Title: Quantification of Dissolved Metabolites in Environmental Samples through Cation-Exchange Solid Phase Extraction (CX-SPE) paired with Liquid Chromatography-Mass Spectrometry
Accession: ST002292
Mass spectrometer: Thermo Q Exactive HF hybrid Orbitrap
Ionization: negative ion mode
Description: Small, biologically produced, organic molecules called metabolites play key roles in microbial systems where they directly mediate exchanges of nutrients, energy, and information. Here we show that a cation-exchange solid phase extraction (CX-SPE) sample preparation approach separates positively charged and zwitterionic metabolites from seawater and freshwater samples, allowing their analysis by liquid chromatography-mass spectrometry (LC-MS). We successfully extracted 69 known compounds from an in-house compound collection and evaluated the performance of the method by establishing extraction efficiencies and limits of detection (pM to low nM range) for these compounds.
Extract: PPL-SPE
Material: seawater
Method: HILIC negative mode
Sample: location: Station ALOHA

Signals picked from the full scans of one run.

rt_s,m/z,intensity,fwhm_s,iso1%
1128,61.987,1.3e6,11,-
1138,135.944,3.0e5,18,-
1140,158.008,4.1e5,706,-
1142,120.056,7.5e5,28,-
1142,118.040,5.1e5,32,-
1142,107.024,4.4e5,102,-
1142,86.024,4.0e5,206,-
1143,122.035,7.0e5,111,-
1143,134.035,6.5e5,66,-
1143,82.040,6.2e5,202,-
1149,61.987,1.3e6,18,-
1159,135.944,3.1e5,26,-
1166,61.987,1.3e6,10,-
1174,61.987,1.4e6,24,-
1186,82.040,4.3e5,4,-
1192,100.985,4.8e5,241,-
1192,135.944,3.4e5,19,-
1192,122.967,3.3e5,387,-
1199,135.944,3.0e5,8,-
1202,61.987,1.3e6,9,-
1209,120.056,8.2e5,124,-
1209,82.029,7.1e5,105,-
1209,81.045,6.8e5,127,-
1209,105.045,6.7e5,170,-
1209,110.035,4.8e5,127,-
1210,118.040,5.9e5,47,-
1210,123.055,5.2e5,121,6
1214,61.987,1.2e6,24,-
1220,110.035,3.2e5,8,-
1221,135.944,3.2e5,91,-
1222,162.959,3.9e5,375,-
1226,80.964,4.9e5,125,-
1227,121.051,7.6e5,116,-
1227,130.040,6.8e5,201,-
1227,110.035,5.3e5,71,-
1227,90.009,5.3e5,33,-
1227,133.051,5.2e5,91,-
1228,107.035,3.2e6,201,-
1228,82.040,6.7e5,104,-
1228,105.045,6.1e5,16,-
1228,124.051,5.2e5,90,-
1228,86.024,4.8e5,121,-
1232,61.987,1.3e6,10,-
1235,91.029,1.7e6,201,-
1235,92.024,1.0e6,72,-
1235,82.029,8.0e5,73,-
1235,81.045,7.1e5,74,-
1235,95.024,5.7e5,44,-
1240,61.987,1.2e6,22,-
1246,145.051,1.3e6,90,-
1247,132.056,1.6e6,202,-
1247,105.045,6.9e5,38,-
1247,157.051,5.3e5,90,-
1247,171.067,4.9e5,104,11
1247,147.067,3.9e5,200,9
1251,149.046,3.6e5,89,-
1251,187.062,3.3e5,89,-
1252,107.043,4.3e5,201,-
1253,162.067,4.1e5,89,-
1253,189.078,3.9e5,201,-
1265,80.964,5.4e5,41,-
1266,131.035,8.8e5,90,-
1266,159.067,4.9e5,201,-
1267,122.035,9.9e5,88,-
1268,86.024,4.9e5,4,-
1268,96.976,3.0e5,32,-
1269,61.987,1.4e6,16,-
1269,95.979,5.0e5,187,-
1275,156.012,7.4e6,706,-
1278,61.987,1.2e6,7,-
1278,120.056,7.8e5,21,-
1278,105.045,7.7e5,16,-
1278,118.040,6.9e5,57,-
1278,175.062,5.2e5,90,-
1278,146.035,3.1e5,68,-
1278,160.051,3.1e5,89,-
1278,116.024,3.0e5,67,-
1278,144.056,3.0e5,90,-
1284,148.051,9.9e5,181,-
1284,100.985,5.0e5,88,-
1284,121.040,4.1e5,104,-
1285,111.055,3.1e5,100,-
1286,61.001,3.7e5,27,-
1290,109.040,3.0e6,90,-
1290,136.051,9.9e5,89,-
1290,134.035,8.3e5,90,-
1290,163.062,8.2e5,90,-
1290,94.992,6.2e5,276,-
1290,150.067,5.7e5,90,-
1290,123.055,4.8e5,80,-
1290,138.066,3.2e5,89,-
